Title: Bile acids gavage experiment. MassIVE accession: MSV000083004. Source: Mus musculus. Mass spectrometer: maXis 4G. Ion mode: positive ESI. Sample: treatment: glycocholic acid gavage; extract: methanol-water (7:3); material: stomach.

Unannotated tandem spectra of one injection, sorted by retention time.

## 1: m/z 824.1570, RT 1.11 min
| mass/charge | Intensity |
| ---: | ---: |
| 132.104 | 20 |
| 185.132 | 6 |
| 203.139 | 71 |
| 204.118 | 4 |
| 204.143 | 6 |
| 225.123 | 4 |
| 291.075 | 4 |
| 622.026 | 100 |
| 623.030 | 18 |
| 624.031 | 4 |

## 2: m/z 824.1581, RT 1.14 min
| mass/charge | Intensity |
| ---: | ---: |
| 132.105 | 13 |
| 149.069 | 4 |
| 203.139 | 55 |
| 204.140 | 10 |
| 357.226 | 4 |
| 417.241 | 4 |
| 419.128 | 4 |
| 622.030 | 100 |
| 623.031 | 10 |
| 624.043 | 4 |

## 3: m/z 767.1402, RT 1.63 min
| mass/charge | Intensity |
| ---: | ---: |
| 86.102 | 16 |
| 147.126 | 8 |
| 337.054 | 5 |
| 424.181 | 5 |
| 622.028 | 100 |
| 623.027 | 13 |
| 624.039 | 5 |

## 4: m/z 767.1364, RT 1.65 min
| mass/charge | Intensity |
| ---: | ---: |
| 86.100 | 12 |
| 146.120 | 11 |
| 187.115 | 7 |
| 579.171 | 5 |
| 621.956 | 5 |
| 622.025 | 100 |
| 622.965 | 5 |
| 623.031 | 16 |
| 634.209 | 5 |
| 635.989 | 5 |

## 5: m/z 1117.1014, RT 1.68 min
| mass/charge | Intensity |
| ---: | ---: |
| 91.061 | 4 |
| 136.076 | 6 |
| 137.063 | 5 |
| 147.049 | 4 |
| 179.073 | 11 |
| 180.075 | 2 |
| 196.099 | 100 |
| 197.096 | 8 |
| 922.004 | 13 |
| 923.023 | 5 |

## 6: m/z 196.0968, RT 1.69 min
| mass/charge | Intensity |
| ---: | ---: |
| 91.059 | 100 |
| 94.046 | 6 |
| 107.053 | 35 |
| 117.062 | 5 |
| 118.071 | 5 |
| 119.052 | 15 |
| 121.032 | 21 |
| 122.040 | 7 |
| 136.078 | 9 |
| 137.064 | 24 |

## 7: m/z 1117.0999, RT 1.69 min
| mass/charge | Intensity |
| ---: | ---: |
| 136.078 | 18 |
| 179.071 | 22 |
| 180.077 | 2 |
| 196.097 | 100 |
| 197.101 | 19 |
| 198.097 | 2 |
| 371.133 | 3 |
| 921.986 | 5 |
| 922.046 | 5 |

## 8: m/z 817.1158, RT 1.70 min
| mass/charge | Intensity |
| ---: | ---: |
| 136.079 | 25 |
| 137.062 | 9 |
| 179.070 | 33 |
| 196.101 | 44 |
| 197.104 | 10 |
| 492.023 | 6 |
| 575.637 | 6 |
| 613.142 | 6 |
| 622.027 | 100 |
| 623.039 | 19 |

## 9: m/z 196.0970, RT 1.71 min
| mass/charge | Intensity |
| ---: | ---: |
| 91.059 | 100 |
| 92.063 | 13 |
| 107.053 | 29 |
| 108.053 | 5 |
| 119.053 | 18 |
| 121.033 | 35 |
| 135.071 | 4 |
| 136.081 | 4 |
| 137.061 | 18 |
| 138.071 | 7 |

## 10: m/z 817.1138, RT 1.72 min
| mass/charge | Intensity |
| ---: | ---: |
| 136.080 | 14 |
| 137.057 | 16 |
| 179.070 | 36 |
| 196.095 | 53 |
| 197.104 | 14 |
| 312.136 | 5 |
| 622.025 | 100 |
| 623.032 | 13 |
| 694.738 | 6 |

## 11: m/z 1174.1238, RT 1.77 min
| mass/charge | Intensity |
| ---: | ---: |
| 166.086 | 14 |
| 167.091 | 8 |
| 207.119 | 5 |
| 253.118 | 100 |
| 254.121 | 20 |
| 325.103 | 4 |
| 922.009 | 7 |
| 1093.116 | 5 |

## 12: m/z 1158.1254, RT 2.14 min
| mass/charge | Intensity |
| ---: | ---: |
| 164.075 | 11 |
| 166.087 | 16 |
| 191.119 | 16 |
| 235.113 | 28 |
| 236.113 | 6 |
| 237.124 | 100 |
| 238.124 | 24 |
| 359.136 | 4 |
| 922.002 | 8 |
| 923.034 | 3 |

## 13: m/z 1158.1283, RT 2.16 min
| mass/charge | Intensity |
| ---: | ---: |
| 104.059 | 5 |
| 164.078 | 6 |
| 166.090 | 44 |
| 191.128 | 4 |
| 215.140 | 5 |
| 235.111 | 29 |
| 237.123 | 100 |
| 238.123 | 11 |
| 922.031 | 9 |
| 923.013 | 4 |

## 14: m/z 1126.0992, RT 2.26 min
| mass/charge | Intensity |
| ---: | ---: |
| 146.062 | 2 |
| 188.071 | 88 |
| 189.076 | 11 |
| 204.117 | 2 |
| 205.097 | 100 |
| 206.101 | 15 |
| 207.103 | 2 |
| 281.115 | 3 |
| 922.017 | 19 |
| 923.012 | 4 |

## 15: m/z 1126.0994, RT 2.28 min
| mass/charge | Intensity |
| ---: | ---: |
| 86.101 | 1 |
| 118.070 | 2 |
| 146.060 | 3 |
| 188.072 | 86 |
| 189.075 | 15 |
| 205.098 | 100 |
| 206.100 | 12 |
| 560.286 | 2 |
| 922.005 | 16 |
| 923.012 | 4 |

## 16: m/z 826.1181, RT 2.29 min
| mass/charge | Intensity |
| ---: | ---: |
| 170.056 | 3 |
| 188.071 | 63 |
| 189.066 | 3 |
| 205.097 | 23 |
| 206.099 | 3 |
| 264.137 | 2 |
| 334.106 | 2 |
| 622.029 | 100 |
| 623.035 | 12 |
| 624.030 | 3 |

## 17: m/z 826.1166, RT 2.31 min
| mass/charge | Intensity |
| ---: | ---: |
| 137.053 | 3 |
| 188.071 | 64 |
| 189.075 | 8 |
| 205.096 | 15 |
| 206.101 | 6 |
| 274.136 | 2 |
| 520.713 | 2 |
| 622.025 | 100 |
| 623.036 | 9 |
| 624.025 | 3 |

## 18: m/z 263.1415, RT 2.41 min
| mass/charge | Intensity |
| ---: | ---: |
| 84.049 | 12 |
| 84.085 | 31 |
| 86.102 | 100 |
| 104.057 | 26 |
| 110.075 | 20 |
| 120.084 | 22 |
| 129.105 | 16 |
| 130.053 | 12 |
| 133.034 | 25 |
| 150.061 | 12 |

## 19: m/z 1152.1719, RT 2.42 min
| mass/charge | Intensity |
| ---: | ---: |
| 116.075 | 4 |
| 185.163 | 2 |
| 213.169 | 2 |
| 229.155 | 32 |
| 230.156 | 3 |
| 231.170 | 100 |
| 232.171 | 19 |
| 295.127 | 2 |
| 921.984 | 3 |
| 922.031 | 4 |

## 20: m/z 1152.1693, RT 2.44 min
| mass/charge | Intensity |
| ---: | ---: |
| 116.081 | 3 |
| 117.074 | 2 |
| 229.155 | 66 |
| 230.157 | 7 |
| 231.169 | 100 |
| 232.173 | 17 |
| 255.028 | 2 |
| 644.318 | 2 |
| 856.227 | 2 |
| 922.030 | 3 |

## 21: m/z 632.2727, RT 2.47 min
| mass/charge | Intensity |
| ---: | ---: |
| 127.048 | 7 |
| 145.049 | 10 |
| 146.120 | 23 |
| 217.113 | 8 |
| 240.095 | 8 |
| 272.148 | 35 |
| 290.160 | 100 |
| 291.155 | 8 |
| 452.204 | 7 |
| 614.264 | 7 |

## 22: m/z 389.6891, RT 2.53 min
| mass/charge | Intensity |
| ---: | ---: |
| 102.058 | 25 |
| 110.075 | 100 |
| 129.105 | 71 |
| 136.079 | 30 |
| 216.122 | 25 |
| 226.153 | 27 |
| 230.141 | 40 |
| 240.103 | 24 |
| 309.182 | 24 |
| 355.184 | 28 |

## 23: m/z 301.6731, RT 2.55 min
| mass/charge | Intensity |
| ---: | ---: |
| 84.086 | 23 |
| 86.101 | 28 |
| 110.075 | 93 |
| 120.086 | 31 |
| 129.108 | 54 |
| 136.064 | 100 |
| 137.067 | 46 |
| 173.130 | 27 |
| 197.100 | 22 |
| 229.154 | 24 |

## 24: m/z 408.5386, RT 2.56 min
| mass/charge | Intensity |
| ---: | ---: |
| 120.084 | 25 |
| 129.106 | 36 |
| 130.089 | 18 |
| 136.077 | 100 |
| 143.123 | 24 |
| 155.083 | 35 |
| 175.121 | 18 |
| 187.108 | 23 |
| 226.118 | 20 |
| 235.146 | 17 |

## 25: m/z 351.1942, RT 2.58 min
| mass/charge | Intensity |
| ---: | ---: |
| 86.102 | 30 |
| 110.076 | 43 |
| 116.075 | 19 |
| 120.085 | 54 |
| 129.105 | 100 |
| 130.090 | 20 |
| 136.079 | 37 |
| 175.117 | 33 |
| 185.092 | 20 |
| 199.105 | 21 |

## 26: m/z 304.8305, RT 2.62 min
| mass/charge | Intensity |
| ---: | ---: |
| 84.086 | 29 |
| 110.076 | 100 |
| 129.107 | 54 |
| 130.090 | 36 |
| 136.080 | 44 |
| 166.062 | 39 |
| 173.128 | 22 |
| 220.107 | 27 |
| 223.154 | 20 |
| 237.135 | 64 |

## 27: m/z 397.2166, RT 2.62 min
| mass/charge | Intensity |
| ---: | ---: |
| 84.085 | 17 |
| 86.101 | 19 |
| 102.058 | 9 |
| 110.075 | 24 |
| 129.104 | 29 |
| 131.082 | 9 |
| 147.115 | 16 |
| 185.164 | 32 |
| 187.109 | 100 |
| 244.130 | 13 |

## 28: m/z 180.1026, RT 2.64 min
| mass/charge | Intensity |
| ---: | ---: |
| 77.045 | 7 |
| 91.059 | 18 |
| 93.074 | 4 |
| 102.050 | 6 |
| 103.059 | 100 |
| 104.061 | 12 |
| 105.037 | 3 |
| 118.068 | 3 |
| 120.084 | 43 |
| 121.087 | 3 |

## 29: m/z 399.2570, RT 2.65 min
| mass/charge | Intensity |
| ---: | ---: |
| 86.101 | 28 |
| 110.076 | 42 |
| 116.077 | 19 |
| 129.107 | 44 |
| 136.077 | 21 |
| 141.105 | 15 |
| 181.100 | 13 |
| 185.166 | 16 |
| 187.107 | 100 |
| 230.117 | 15 |

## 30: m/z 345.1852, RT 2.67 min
| mass/charge | Intensity |
| ---: | ---: |
| 110.075 | 85 |
| 136.077 | 40 |
| 169.136 | 41 |
| 199.180 | 45 |
| 211.155 | 60 |
| 215.142 | 41 |
| 228.182 | 100 |
| 229.155 | 36 |
| 256.176 | 56 |
| 299.216 | 61 |

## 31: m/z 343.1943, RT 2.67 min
| mass/charge | Intensity |
| ---: | ---: |
| 110.075 | 100 |
| 129.105 | 48 |
| 136.080 | 44 |
| 157.109 | 41 |
| 215.139 | 34 |
| 228.182 | 81 |
| 256.176 | 35 |
| 299.216 | 55 |
| 309.145 | 32 |
| 327.211 | 42 |

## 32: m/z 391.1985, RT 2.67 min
| mass/charge | Intensity |
| ---: | ---: |
| 120.086 | 18 |
| 129.107 | 21 |
| 147.080 | 37 |
| 217.133 | 19 |
| 227.103 | 13 |
| 230.140 | 30 |
| 244.129 | 100 |
| 307.164 | 12 |
| 309.181 | 25 |
| 355.185 | 21 |

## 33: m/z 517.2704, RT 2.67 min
| mass/charge | Intensity |
| ---: | ---: |
| 110.075 | 24 |
| 187.109 | 24 |
| 188.112 | 7 |
| 197.128 | 12 |
| 215.139 | 100 |
| 216.141 | 11 |
| 267.100 | 9 |
| 301.150 | 13 |
| 515.356 | 9 |
| 517.273 | 9 |

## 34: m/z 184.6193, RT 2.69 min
| mass/charge | Intensity |
| ---: | ---: |
| 83.067 | 19 |
| 93.049 | 19 |
| 94.054 | 3 |
| 95.064 | 3 |
| 109.065 | 3 |
| 110.075 | 100 |
| 111.078 | 6 |
| 138.069 | 2 |
| 164.115 | 2 |
| 178.135 | 8 |

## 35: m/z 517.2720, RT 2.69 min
| mass/charge | Intensity |
| ---: | ---: |
| 86.102 | 14 |
| 110.073 | 32 |
| 129.104 | 12 |
| 187.113 | 34 |
| 215.139 | 100 |
| 216.097 | 16 |
| 216.143 | 15 |
| 229.121 | 11 |
| 382.205 | 12 |
| 517.279 | 16 |

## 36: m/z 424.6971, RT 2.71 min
| mass/charge | Intensity |
| ---: | ---: |
| 110.077 | 17 |
| 120.085 | 100 |
| 129.105 | 41 |
| 136.077 | 19 |
| 175.122 | 11 |
| 191.119 | 20 |
| 219.113 | 11 |
| 255.144 | 23 |
| 272.173 | 11 |
| 343.208 | 29 |

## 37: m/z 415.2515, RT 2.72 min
| mass/charge | Intensity |
| ---: | ---: |
| 84.086 | 39 |
| 86.102 | 39 |
| 102.060 | 24 |
| 110.074 | 85 |
| 114.059 | 19 |
| 120.083 | 51 |
| 129.106 | 73 |
| 156.080 | 20 |
| 169.135 | 100 |
| 197.128 | 28 |

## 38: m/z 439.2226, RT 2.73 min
| mass/charge | Intensity |
| ---: | ---: |
| 110.074 | 77 |
| 129.105 | 28 |
| 143.120 | 60 |
| 171.114 | 31 |
| 199.108 | 34 |
| 215.139 | 100 |
| 227.104 | 35 |
| 267.107 | 41 |
| 356.143 | 41 |
| 396.152 | 32 |

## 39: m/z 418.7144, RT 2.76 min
| mass/charge | Intensity |
| ---: | ---: |
| 110.076 | 31 |
| 129.105 | 45 |
| 136.078 | 100 |
| 143.119 | 37 |
| 159.114 | 21 |
| 171.114 | 40 |
| 175.120 | 29 |
| 187.112 | 21 |
| 223.107 | 28 |
| 373.217 | 46 |

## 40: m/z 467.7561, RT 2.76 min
| mass/charge | Intensity |
| ---: | ---: |
| 86.102 | 28 |
| 129.104 | 72 |
| 131.124 | 45 |
| 136.078 | 71 |
| 147.077 | 52 |
| 175.123 | 27 |
| 235.117 | 100 |
| 242.149 | 63 |
| 244.130 | 100 |
| 363.177 | 52 |

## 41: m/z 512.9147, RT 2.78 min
| mass/charge | Intensity |
| ---: | ---: |
| 86.102 | 27 |
| 101.075 | 49 |
| 129.068 | 53 |
| 129.104 | 38 |
| 185.166 | 100 |
| 213.158 | 31 |
| 215.113 | 30 |
| 216.098 | 90 |
| 223.157 | 46 |
| 400.229 | 38 |

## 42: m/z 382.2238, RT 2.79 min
| mass/charge | Intensity |
| ---: | ---: |
| 84.087 | 13 |
| 110.075 | 46 |
| 120.083 | 14 |
| 129.105 | 100 |
| 136.078 | 15 |
| 156.079 | 65 |
| 169.135 | 23 |
| 186.125 | 45 |
| 197.126 | 26 |
| 269.162 | 37 |

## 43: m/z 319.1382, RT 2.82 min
| mass/charge | Intensity |
| ---: | ---: |
| 110.076 | 40 |
| 118.070 | 23 |
| 130.069 | 100 |
| 144.084 | 38 |
| 146.063 | 86 |
| 159.094 | 48 |
| 169.075 | 37 |
| 170.061 | 30 |
| 188.071 | 72 |
| 225.069 | 17 |

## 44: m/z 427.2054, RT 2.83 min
| mass/charge | Intensity |
| ---: | ---: |
| 84.086 | 49 |
| 120.083 | 31 |
| 129.107 | 32 |
| 136.078 | 43 |
| 150.094 | 79 |
| 182.121 | 44 |
| 198.111 | 54 |
| 216.122 | 100 |
| 217.126 | 28 |
| 343.165 | 35 |

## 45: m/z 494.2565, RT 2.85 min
| mass/charge | Intensity |
| ---: | ---: |
| 86.102 | 37 |
| 129.105 | 100 |
| 136.078 | 72 |
| 173.130 | 34 |
| 187.109 | 47 |
| 201.124 | 20 |
| 216.134 | 37 |
| 217.082 | 19 |
| 303.212 | 21 |
| 440.269 | 36 |

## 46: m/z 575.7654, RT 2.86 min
| mass/charge | Intensity |
| ---: | ---: |
| 86.102 | 16 |
| 129.105 | 36 |
| 185.165 | 42 |
| 187.110 | 100 |
| 213.086 | 21 |
| 213.119 | 25 |
| 229.151 | 15 |
| 332.140 | 28 |
| 334.138 | 12 |
| 405.201 | 13 |

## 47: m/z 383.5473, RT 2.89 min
| mass/charge | Intensity |
| ---: | ---: |
| 84.086 | 33 |
| 98.065 | 18 |
| 110.075 | 46 |
| 116.077 | 24 |
| 120.087 | 55 |
| 129.106 | 100 |
| 136.078 | 82 |
| 156.079 | 16 |
| 183.148 | 38 |
| 185.091 | 18 |

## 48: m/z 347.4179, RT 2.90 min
| mass/charge | Intensity |
| ---: | ---: |
| 110.075 | 100 |
| 120.084 | 73 |
| 129.104 | 22 |
| 136.079 | 29 |
| 141.104 | 30 |
| 156.079 | 69 |
| 169.102 | 13 |
| 201.123 | 17 |
| 235.123 | 13 |
| 255.143 | 15 |

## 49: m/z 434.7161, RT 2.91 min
| mass/charge | Intensity |
| ---: | ---: |
| 86.102 | 14 |
| 110.076 | 18 |
| 120.083 | 30 |
| 129.105 | 16 |
| 146.066 | 13 |
| 146.119 | 100 |
| 157.137 | 13 |
| 201.122 | 10 |
| 217.154 | 81 |
| 308.167 | 11 |

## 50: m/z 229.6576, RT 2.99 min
| mass/charge | Intensity |
| ---: | ---: |
| 110.076 | 5 |
| 112.091 | 12 |
| 115.091 | 21 |
| 138.063 | 20 |
| 155.083 | 13 |
| 180.076 | 9 |
| 185.104 | 6 |
| 197.104 | 100 |
| 198.109 | 9 |
| 214.130 | 11 |

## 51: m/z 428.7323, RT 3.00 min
| mass/charge | Intensity |
| ---: | ---: |
| 86.102 | 22 |
| 110.075 | 23 |
| 129.105 | 25 |
| 172.110 | 15 |
| 173.095 | 15 |
| 186.125 | 17 |
| 203.104 | 16 |
| 214.119 | 100 |
| 215.138 | 20 |
| 285.192 | 15 |

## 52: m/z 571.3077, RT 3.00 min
| mass/charge | Intensity |
| ---: | ---: |
| 110.075 | 23 |
| 129.104 | 38 |
| 187.149 | 18 |
| 197.127 | 16 |
| 201.126 | 20 |
| 215.139 | 65 |
| 234.146 | 23 |
| 323.194 | 100 |
| 324.203 | 18 |
| 353.208 | 18 |

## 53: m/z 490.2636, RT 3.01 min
| mass/charge | Intensity |
| ---: | ---: |
| 110.075 | 11 |
| 120.084 | 20 |
| 129.105 | 17 |
| 130.054 | 17 |
| 147.078 | 49 |
| 217.133 | 100 |
| 218.137 | 11 |
| 219.149 | 17 |
| 245.128 | 59 |
| 246.141 | 27 |

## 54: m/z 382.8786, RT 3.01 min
| mass/charge | Intensity |
| ---: | ---: |
| 110.075 | 77 |
| 120.085 | 45 |
| 129.105 | 30 |
| 136.077 | 16 |
| 215.140 | 46 |
| 253.166 | 100 |
| 254.167 | 18 |
| 270.192 | 62 |
| 341.265 | 18 |
| 369.259 | 17 |

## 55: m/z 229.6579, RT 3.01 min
| mass/charge | Intensity |
| ---: | ---: |
| 112.090 | 14 |
| 115.091 | 28 |
| 127.089 | 12 |
| 136.089 | 9 |
| 138.060 | 27 |
| 154.103 | 8 |
| 155.086 | 24 |
| 197.104 | 100 |
| 198.105 | 13 |
| 214.128 | 12 |

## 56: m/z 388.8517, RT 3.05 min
| mass/charge | Intensity |
| ---: | ---: |
| 86.101 | 53 |
| 110.077 | 100 |
| 120.085 | 75 |
| 129.107 | 82 |
| 136.080 | 40 |
| 143.119 | 81 |
| 147.115 | 73 |
| 201.125 | 34 |
| 244.165 | 78 |
| 296.136 | 40 |

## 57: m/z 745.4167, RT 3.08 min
| mass/charge | Intensity |
| ---: | ---: |
| 101.076 | 6 |
| 129.105 | 11 |
| 147.083 | 6 |
| 211.156 | 5 |
| 226.115 | 7 |
| 244.129 | 14 |
| 248.118 | 6 |
| 253.165 | 7 |
| 376.151 | 9 |
| 745.418 | 100 |

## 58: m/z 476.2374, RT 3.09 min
| mass/charge | Intensity |
| ---: | ---: |
| 110.075 | 100 |
| 120.084 | 55 |
| 129.105 | 43 |
| 130.088 | 32 |
| 141.104 | 32 |
| 169.099 | 46 |
| 262.140 | 34 |
| 284.125 | 34 |
| 296.132 | 34 |
| 433.191 | 34 |

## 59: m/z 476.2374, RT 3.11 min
| mass/charge | Intensity |
| ---: | ---: |
| 86.103 | 32 |
| 110.075 | 100 |
| 120.083 | 51 |
| 129.106 | 71 |
| 169.099 | 33 |
| 209.102 | 33 |
| 225.097 | 30 |
| 235.111 | 44 |
| 296.134 | 38 |
| 433.189 | 38 |

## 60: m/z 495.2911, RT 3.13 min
| mass/charge | Intensity |
| ---: | ---: |
| 110.073 | 40 |
| 120.083 | 20 |
| 129.104 | 55 |
| 136.080 | 29 |
| 155.117 | 51 |
| 201.124 | 19 |
| 251.070 | 18 |
| 421.210 | 23 |
| 466.266 | 51 |
| 495.294 | 100 |

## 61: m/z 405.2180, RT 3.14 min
| mass/charge | Intensity |
| ---: | ---: |
| 110.076 | 26 |
| 120.084 | 30 |
| 129.105 | 48 |
| 144.068 | 18 |
| 161.094 | 41 |
| 217.135 | 24 |
| 230.140 | 31 |
| 258.145 | 100 |
| 321.180 | 20 |
| 323.192 | 51 |

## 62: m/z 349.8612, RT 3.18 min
| mass/charge | Intensity |
| ---: | ---: |
| 84.087 | 16 |
| 86.103 | 18 |
| 110.076 | 78 |
| 120.085 | 49 |
| 129.105 | 100 |
| 136.078 | 40 |
| 169.133 | 28 |
| 186.125 | 18 |
| 257.136 | 18 |
| 303.150 | 26 |

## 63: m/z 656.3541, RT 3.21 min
| mass/charge | Intensity |
| ---: | ---: |
| 129.106 | 27 |
| 147.078 | 19 |
| 171.149 | 17 |
| 183.151 | 100 |
| 211.144 | 83 |
| 237.138 | 14 |
| 240.097 | 15 |
| 258.108 | 45 |
| 337.150 | 20 |
| 399.258 | 41 |

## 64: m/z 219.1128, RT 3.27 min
| mass/charge | Intensity |
| ---: | ---: |
| 115.058 | 54 |
| 116.062 | 17 |
| 117.060 | 58 |
| 130.068 | 60 |
| 132.083 | 76 |
| 142.068 | 17 |
| 143.079 | 48 |
| 144.046 | 100 |
| 145.052 | 50 |
| 160.076 | 46 |

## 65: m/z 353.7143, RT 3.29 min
| mass/charge | Intensity |
| ---: | ---: |
| 110.076 | 38 |
| 152.110 | 19 |
| 156.079 | 100 |
| 169.139 | 12 |
| 183.150 | 64 |
| 196.144 | 43 |
| 197.130 | 51 |
| 211.146 | 35 |
| 214.155 | 14 |
| 255.145 | 18 |

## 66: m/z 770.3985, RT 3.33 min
| mass/charge | Intensity |
| ---: | ---: |
| 129.105 | 100 |
| 130.109 | 14 |
| 183.150 | 28 |
| 211.146 | 15 |
| 226.119 | 41 |
| 231.091 | 15 |
| 240.132 | 23 |
| 244.126 | 46 |
| 275.174 | 16 |
| 313.185 | 12 |

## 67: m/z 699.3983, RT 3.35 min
| mass/charge | Intensity |
| ---: | ---: |
| 129.106 | 57 |
| 136.075 | 21 |
| 197.128 | 34 |
| 203.103 | 25 |
| 226.118 | 38 |
| 240.135 | 23 |
| 244.125 | 21 |
| 260.158 | 22 |
| 357.212 | 100 |
| 358.212 | 32 |

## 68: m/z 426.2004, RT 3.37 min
| mass/charge | Intensity |
| ---: | ---: |
| 84.086 | 27 |
| 86.103 | 26 |
| 110.075 | 100 |
| 120.084 | 82 |
| 129.106 | 77 |
| 130.069 | 33 |
| 136.077 | 27 |
| 159.091 | 18 |
| 170.058 | 19 |
| 253.164 | 21 |

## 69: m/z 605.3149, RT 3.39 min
| mass/charge | Intensity |
| ---: | ---: |
| 110.073 | 20 |
| 120.085 | 20 |
| 129.105 | 19 |
| 156.078 | 43 |
| 185.166 | 100 |
| 213.160 | 41 |
| 215.138 | 21 |
| 255.144 | 26 |
| 357.180 | 25 |
| 423.232 | 20 |

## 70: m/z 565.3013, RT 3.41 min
| mass/charge | Intensity |
| ---: | ---: |
| 129.105 | 38 |
| 183.151 | 93 |
| 211.146 | 38 |
| 214.120 | 43 |
| 226.080 | 47 |
| 244.092 | 72 |
| 435.234 | 100 |
| 436.222 | 37 |
| 443.759 | 38 |
| 563.306 | 55 |

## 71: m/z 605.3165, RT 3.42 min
| mass/charge | Intensity |
| ---: | ---: |
| 129.105 | 41 |
| 156.079 | 45 |
| 185.166 | 71 |
| 201.129 | 20 |
| 213.159 | 47 |
| 217.131 | 23 |
| 229.155 | 22 |
| 244.127 | 46 |
| 261.127 | 29 |
| 320.159 | 100 |

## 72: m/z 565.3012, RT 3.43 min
| mass/charge | Intensity |
| ---: | ---: |
| 136.077 | 36 |
| 183.150 | 100 |
| 199.071 | 39 |
| 226.083 | 71 |
| 244.092 | 90 |
| 408.223 | 37 |
| 435.234 | 97 |
| 436.225 | 38 |
| 443.758 | 63 |
| 563.296 | 63 |

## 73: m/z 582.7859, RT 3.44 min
| mass/charge | Intensity |
| ---: | ---: |
| 86.101 | 17 |
| 110.077 | 16 |
| 129.104 | 19 |
| 183.147 | 11 |
| 185.165 | 44 |
| 186.089 | 10 |
| 187.109 | 100 |
| 187.145 | 12 |
| 188.110 | 10 |
| 213.157 | 22 |

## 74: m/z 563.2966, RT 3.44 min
| mass/charge | Intensity |
| ---: | ---: |
| 120.083 | 31 |
| 136.078 | 28 |
| 147.078 | 27 |
| 183.151 | 100 |
| 211.144 | 43 |
| 226.081 | 46 |
| 244.092 | 45 |
| 435.231 | 77 |
| 443.764 | 30 |
| 563.300 | 68 |

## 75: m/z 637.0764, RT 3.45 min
| mass/charge | Intensity |
| ---: | ---: |
| 86.100 | 14 |
| 120.085 | 8 |
| 129.105 | 31 |
| 136.079 | 37 |
| 185.166 | 100 |
| 186.171 | 11 |
| 187.110 | 9 |
| 213.122 | 12 |
| 213.161 | 39 |
| 239.103 | 22 |

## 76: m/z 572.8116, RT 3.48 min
| mass/charge | Intensity |
| ---: | ---: |
| 86.102 | 21 |
| 114.059 | 25 |
| 129.105 | 22 |
| 136.078 | 22 |
| 183.078 | 24 |
| 240.098 | 62 |
| 244.127 | 23 |
| 258.109 | 100 |
| 329.178 | 30 |
| 357.173 | 39 |

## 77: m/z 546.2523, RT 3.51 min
| mass/charge | Intensity |
| ---: | ---: |
| 86.103 | 63 |
| 110.076 | 39 |
| 129.105 | 47 |
| 171.112 | 29 |
| 175.116 | 35 |
| 183.152 | 58 |
| 199.181 | 52 |
| 435.232 | 100 |
| 436.239 | 38 |
| 529.275 | 33 |

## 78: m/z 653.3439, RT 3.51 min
| mass/charge | Intensity |
| ---: | ---: |
| 86.101 | 23 |
| 131.120 | 21 |
| 159.113 | 13 |
| 187.109 | 18 |
| 211.143 | 16 |
| 225.123 | 28 |
| 242.149 | 100 |
| 329.180 | 29 |
| 539.243 | 15 |
| 653.346 | 17 |

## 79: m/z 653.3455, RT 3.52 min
| mass/charge | Intensity |
| ---: | ---: |
| 86.101 | 34 |
| 159.112 | 19 |
| 201.127 | 24 |
| 216.102 | 19 |
| 217.122 | 17 |
| 225.124 | 17 |
| 242.149 | 100 |
| 243.155 | 23 |
| 329.182 | 17 |
| 338.208 | 29 |

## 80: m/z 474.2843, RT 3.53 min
| mass/charge | Intensity |
| ---: | ---: |
| 110.075 | 37 |
| 156.079 | 100 |
| 183.150 | 99 |
| 211.145 | 69 |
| 214.155 | 35 |
| 225.126 | 29 |
| 242.148 | 66 |
| 255.146 | 49 |
| 308.196 | 29 |
| 465.278 | 54 |

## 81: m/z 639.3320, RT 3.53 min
| mass/charge | Intensity |
| ---: | ---: |
| 110.075 | 22 |
| 129.103 | 29 |
| 136.077 | 63 |
| 185.167 | 100 |
| 201.121 | 26 |
| 203.104 | 49 |
| 213.160 | 68 |
| 226.116 | 23 |
| 253.122 | 25 |
| 639.326 | 28 |

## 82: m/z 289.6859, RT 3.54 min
| mass/charge | Intensity |
| ---: | ---: |
| 110.075 | 13 |
| 132.084 | 6 |
| 143.080 | 4 |
| 159.096 | 16 |
| 160.078 | 60 |
| 170.060 | 8 |
| 202.087 | 100 |
| 203.090 | 5 |
| 219.111 | 9 |
| 237.138 | 4 |

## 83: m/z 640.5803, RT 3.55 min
| mass/charge | Intensity |
| ---: | ---: |
| 120.084 | 20 |
| 129.106 | 20 |
| 136.079 | 67 |
| 185.165 | 100 |
| 213.122 | 23 |
| 213.160 | 69 |
| 227.119 | 21 |
| 253.116 | 31 |
| 410.239 | 37 |
| 638.382 | 18 |

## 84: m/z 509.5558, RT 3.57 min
| mass/charge | Intensity |
| ---: | ---: |
| 84.085 | 14 |
| 129.105 | 95 |
| 136.078 | 17 |
| 169.136 | 28 |
| 173.094 | 100 |
| 187.108 | 15 |
| 197.128 | 12 |
| 201.125 | 18 |
| 242.185 | 25 |
| 301.187 | 17 |

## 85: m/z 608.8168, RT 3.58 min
| mass/charge | Intensity |
| ---: | ---: |
| 129.105 | 38 |
| 147.077 | 58 |
| 211.146 | 24 |
| 215.139 | 22 |
| 217.134 | 25 |
| 229.155 | 26 |
| 234.109 | 100 |
| 370.208 | 23 |
| 478.227 | 92 |
| 479.223 | 25 |

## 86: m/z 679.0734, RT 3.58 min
| mass/charge | Intensity |
| ---: | ---: |
| 86.101 | 17 |
| 129.105 | 56 |
| 173.093 | 100 |
| 187.110 | 18 |
| 197.130 | 16 |
| 203.101 | 13 |
| 215.137 | 15 |
| 463.251 | 14 |
| 493.279 | 24 |
| 511.296 | 16 |

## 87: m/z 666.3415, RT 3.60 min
| mass/charge | Intensity |
| ---: | ---: |
| 159.081 | 39 |
| 161.097 | 42 |
| 185.166 | 73 |
| 203.085 | 49 |
| 213.161 | 100 |
| 248.123 | 61 |
| 332.125 | 38 |
| 435.237 | 76 |
| 446.170 | 46 |
| 666.346 | 39 |

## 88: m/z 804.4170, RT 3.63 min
| mass/charge | Intensity |
| ---: | ---: |
| 187.108 | 10 |
| 314.205 | 8 |
| 373.170 | 10 |
| 405.222 | 16 |
| 491.227 | 14 |
| 588.297 | 11 |
| 801.393 | 15 |
| 802.348 | 9 |
| 802.437 | 17 |
| 804.425 | 100 |

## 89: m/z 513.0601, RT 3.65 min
| mass/charge | Intensity |
| ---: | ---: |
| 86.102 | 16 |
| 129.105 | 59 |
| 136.078 | 16 |
| 169.097 | 31 |
| 187.110 | 100 |
| 187.144 | 24 |
| 203.139 | 13 |
| 272.127 | 14 |
| 300.191 | 70 |
| 301.192 | 16 |

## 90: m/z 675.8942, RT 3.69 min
| mass/charge | Intensity |
| ---: | ---: |
| 136.080 | 7 |
| 159.097 | 6 |
| 187.108 | 5 |
| 207.111 | 5 |
| 229.154 | 100 |
| 230.156 | 10 |
| 244.127 | 4 |
| 326.170 | 6 |
| 343.199 | 12 |
| 344.203 | 4 |

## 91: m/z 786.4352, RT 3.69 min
| mass/charge | Intensity |
| ---: | ---: |
| 183.150 | 33 |
| 203.103 | 28 |
| 211.143 | 46 |
| 261.124 | 31 |
| 471.257 | 71 |
| 556.350 | 33 |
| 584.346 | 100 |
| 585.345 | 41 |
| 673.356 | 33 |
| 786.444 | 38 |

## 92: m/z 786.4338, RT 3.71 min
| mass/charge | Intensity |
| ---: | ---: |
| 183.150 | 42 |
| 211.146 | 64 |
| 471.258 | 82 |
| 472.265 | 22 |
| 556.343 | 33 |
| 584.342 | 100 |
| 585.346 | 48 |
| 673.353 | 23 |
| 674.351 | 22 |
| 786.434 | 53 |

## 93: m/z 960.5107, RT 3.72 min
| mass/charge | Intensity |
| ---: | ---: |
| 341.191 | 12 |
| 370.211 | 16 |
| 413.165 | 12 |
| 498.266 | 23 |
| 499.267 | 19 |
| 583.353 | 19 |
| 594.321 | 14 |
| 611.348 | 100 |
| 612.357 | 22 |
| 960.506 | 36 |

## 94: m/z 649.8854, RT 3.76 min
| mass/charge | Intensity |
| ---: | ---: |
| 173.130 | 67 |
| 183.113 | 30 |
| 201.123 | 100 |
| 214.119 | 25 |
| 215.137 | 18 |
| 282.180 | 77 |
| 357.249 | 59 |
| 360.183 | 19 |
| 444.278 | 63 |
| 445.287 | 24 |

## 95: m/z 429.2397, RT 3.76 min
| mass/charge | Intensity |
| ---: | ---: |
| 86.101 | 19 |
| 120.085 | 30 |
| 159.097 | 13 |
| 183.151 | 15 |
| 187.108 | 100 |
| 211.143 | 28 |
| 216.126 | 27 |
| 233.129 | 28 |
| 261.118 | 30 |
| 274.135 | 13 |

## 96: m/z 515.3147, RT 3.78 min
| mass/charge | Intensity |
| ---: | ---: |
| 84.050 | 46 |
| 86.101 | 72 |
| 110.074 | 50 |
| 120.084 | 54 |
| 129.067 | 55 |
| 129.105 | 100 |
| 146.095 | 49 |
| 146.121 | 60 |
| 211.121 | 77 |
| 240.099 | 56 |

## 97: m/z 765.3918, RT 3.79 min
| mass/charge | Intensity |
| ---: | ---: |
| 226.123 | 9 |
| 261.118 | 19 |
| 300.190 | 16 |
| 407.193 | 52 |
| 469.279 | 33 |
| 470.275 | 9 |
| 505.238 | 100 |
| 506.239 | 27 |
| 554.259 | 15 |
| 765.389 | 42 |

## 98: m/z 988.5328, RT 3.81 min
| mass/charge | Intensity |
| ---: | ---: |
| 147.080 | 27 |
| 208.057 | 10 |
| 246.140 | 9 |
| 456.278 | 37 |
| 483.298 | 9 |
| 505.242 | 43 |
| 506.235 | 24 |
| 618.327 | 9 |
| 970.522 | 10 |
| 988.526 | 100 |

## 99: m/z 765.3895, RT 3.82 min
| mass/charge | Intensity |
| ---: | ---: |
| 129.105 | 14 |
| 147.079 | 18 |
| 217.134 | 16 |
| 244.097 | 13 |
| 261.120 | 36 |
| 359.169 | 26 |
| 360.168 | 12 |
| 407.188 | 22 |
| 505.238 | 100 |
| 506.246 | 30 |

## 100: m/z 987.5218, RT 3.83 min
| mass/charge | Intensity |
| ---: | ---: |
| 261.119 | 10 |
| 370.207 | 17 |
| 456.280 | 11 |
| 465.286 | 11 |
| 483.290 | 18 |
| 488.220 | 10 |
| 505.239 | 100 |
| 506.246 | 39 |
| 618.316 | 11 |
| 987.531 | 63 |

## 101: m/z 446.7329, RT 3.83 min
| mass/charge | Intensity |
| ---: | ---: |
| 86.102 | 32 |
| 120.085 | 37 |
| 136.080 | 28 |
| 147.079 | 31 |
| 159.095 | 100 |
| 170.059 | 31 |
| 171.149 | 33 |
| 204.135 | 30 |
| 217.134 | 30 |
| 237.131 | 46 |

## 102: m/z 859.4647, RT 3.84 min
| mass/charge | Intensity |
| ---: | ---: |
| 86.101 | 11 |
| 242.147 | 17 |
| 257.118 | 12 |
| 261.119 | 19 |
| 359.177 | 19 |
| 505.239 | 100 |
| 506.239 | 24 |
| 618.339 | 12 |
| 857.477 | 13 |
| 859.463 | 28 |

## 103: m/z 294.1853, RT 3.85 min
| mass/charge | Intensity |
| ---: | ---: |
| 86.102 | 33 |
| 112.093 | 37 |
| 130.068 | 74 |
| 140.084 | 22 |
| 157.111 | 24 |
| 159.094 | 100 |
| 170.061 | 31 |
| 185.104 | 46 |
| 194.120 | 36 |
| 253.166 | 87 |

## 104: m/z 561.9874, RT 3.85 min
| mass/charge | Intensity |
| ---: | ---: |
| 86.102 | 25 |
| 110.075 | 22 |
| 131.122 | 40 |
| 156.080 | 100 |
| 225.124 | 19 |
| 239.117 | 18 |
| 242.151 | 93 |
| 255.145 | 21 |
| 302.152 | 22 |
| 465.279 | 29 |

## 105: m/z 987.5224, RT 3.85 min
| mass/charge | Intensity |
| ---: | ---: |
| 147.081 | 17 |
| 204.083 | 14 |
| 213.122 | 10 |
| 371.222 | 14 |
| 456.294 | 10 |
| 483.290 | 23 |
| 490.209 | 11 |
| 505.238 | 100 |
| 506.240 | 45 |
| 987.521 | 45 |

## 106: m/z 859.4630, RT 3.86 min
| mass/charge | Intensity |
| ---: | ---: |
| 242.147 | 12 |
| 261.120 | 19 |
| 354.175 | 15 |
| 355.233 | 16 |
| 359.162 | 16 |
| 488.218 | 13 |
| 505.235 | 100 |
| 506.235 | 23 |
| 506.266 | 14 |
| 859.466 | 33 |

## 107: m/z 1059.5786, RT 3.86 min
| mass/charge | Intensity |
| ---: | ---: |
| 420.188 | 34 |
| 421.190 | 9 |
| 587.373 | 8 |
| 630.317 | 19 |
| 640.403 | 53 |
| 641.402 | 15 |
| 743.402 | 15 |
| 769.456 | 8 |
| 928.485 | 15 |
| 1059.593 | 100 |

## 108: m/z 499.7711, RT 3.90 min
| mass/charge | Intensity |
| ---: | ---: |
| 129.106 | 61 |
| 159.094 | 100 |
| 166.063 | 41 |
| 170.063 | 43 |
| 186.123 | 46 |
| 232.131 | 34 |
| 237.136 | 72 |
| 285.189 | 33 |
| 350.217 | 42 |
| 417.243 | 68 |

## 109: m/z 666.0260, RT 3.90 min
| mass/charge | Intensity |
| ---: | ---: |
| 129.106 | 47 |
| 159.093 | 21 |
| 166.061 | 29 |
| 186.126 | 34 |
| 187.106 | 18 |
| 232.129 | 18 |
| 237.134 | 100 |
| 350.215 | 34 |
| 417.246 | 25 |
| 603.323 | 17 |

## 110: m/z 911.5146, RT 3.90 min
| mass/charge | Intensity |
| ---: | ---: |
| 226.123 | 29 |
| 229.156 | 23 |
| 273.118 | 30 |
| 298.174 | 25 |
| 316.078 | 24 |
| 386.200 | 60 |
| 526.320 | 100 |
| 527.326 | 24 |
| 683.374 | 67 |
| 911.517 | 74 |

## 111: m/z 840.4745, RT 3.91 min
| mass/charge | Intensity |
| ---: | ---: |
| 202.081 | 38 |
| 229.154 | 36 |
| 298.175 | 63 |
| 315.165 | 43 |
| 316.185 | 38 |
| 526.321 | 100 |
| 527.325 | 32 |
| 612.328 | 61 |
| 613.337 | 25 |
| 840.484 | 34 |

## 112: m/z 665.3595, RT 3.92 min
| mass/charge | Intensity |
| ---: | ---: |
| 147.077 | 23 |
| 217.082 | 9 |
| 217.135 | 9 |
| 234.108 | 49 |
| 237.134 | 18 |
| 245.126 | 8 |
| 332.158 | 14 |
| 478.227 | 100 |
| 479.233 | 24 |
| 591.310 | 14 |

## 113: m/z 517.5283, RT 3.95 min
| mass/charge | Intensity |
| ---: | ---: |
| 110.074 | 34 |
| 120.084 | 100 |
| 129.105 | 59 |
| 159.092 | 82 |
| 186.129 | 35 |
| 207.118 | 43 |
| 237.134 | 57 |
| 303.146 | 39 |
| 400.195 | 35 |
| 488.280 | 32 |

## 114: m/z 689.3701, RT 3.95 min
| mass/charge | Intensity |
| ---: | ---: |
| 86.102 | 20 |
| 129.106 | 52 |
| 171.115 | 20 |
| 183.146 | 24 |
| 204.098 | 27 |
| 229.153 | 24 |
| 237.135 | 100 |
| 350.219 | 33 |
| 376.183 | 46 |
| 554.300 | 23 |

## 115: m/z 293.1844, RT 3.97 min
| mass/charge | Intensity |
| ---: | ---: |
| 77.049 | 4 |
| 86.102 | 5 |
| 93.073 | 5 |
| 103.058 | 54 |
| 120.084 | 100 |
| 121.087 | 15 |
| 130.067 | 7 |
| 132.081 | 8 |
| 142.066 | 4 |
| 159.096 | 3 |

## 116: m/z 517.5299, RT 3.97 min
| mass/charge | Intensity |
| ---: | ---: |
| 110.074 | 52 |
| 120.086 | 69 |
| 129.104 | 67 |
| 159.092 | 100 |
| 166.063 | 57 |
| 220.107 | 37 |
| 237.133 | 74 |
| 400.195 | 39 |
| 471.259 | 39 |
| 488.271 | 56 |

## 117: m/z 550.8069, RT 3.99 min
| mass/charge | Intensity |
| ---: | ---: |
| 129.104 | 46 |
| 147.078 | 66 |
| 242.148 | 77 |
| 244.096 | 54 |
| 261.119 | 100 |
| 370.208 | 94 |
| 371.210 | 51 |
| 483.290 | 51 |
| 505.239 | 82 |
| 548.341 | 64 |

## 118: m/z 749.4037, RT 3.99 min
| mass/charge | Intensity |
| ---: | ---: |
| 187.110 | 100 |
| 188.114 | 11 |
| 242.152 | 8 |
| 300.192 | 8 |
| 385.184 | 6 |
| 515.275 | 5 |
| 573.297 | 5 |
| 626.318 | 7 |
| 739.406 | 17 |
| 740.416 | 8 |
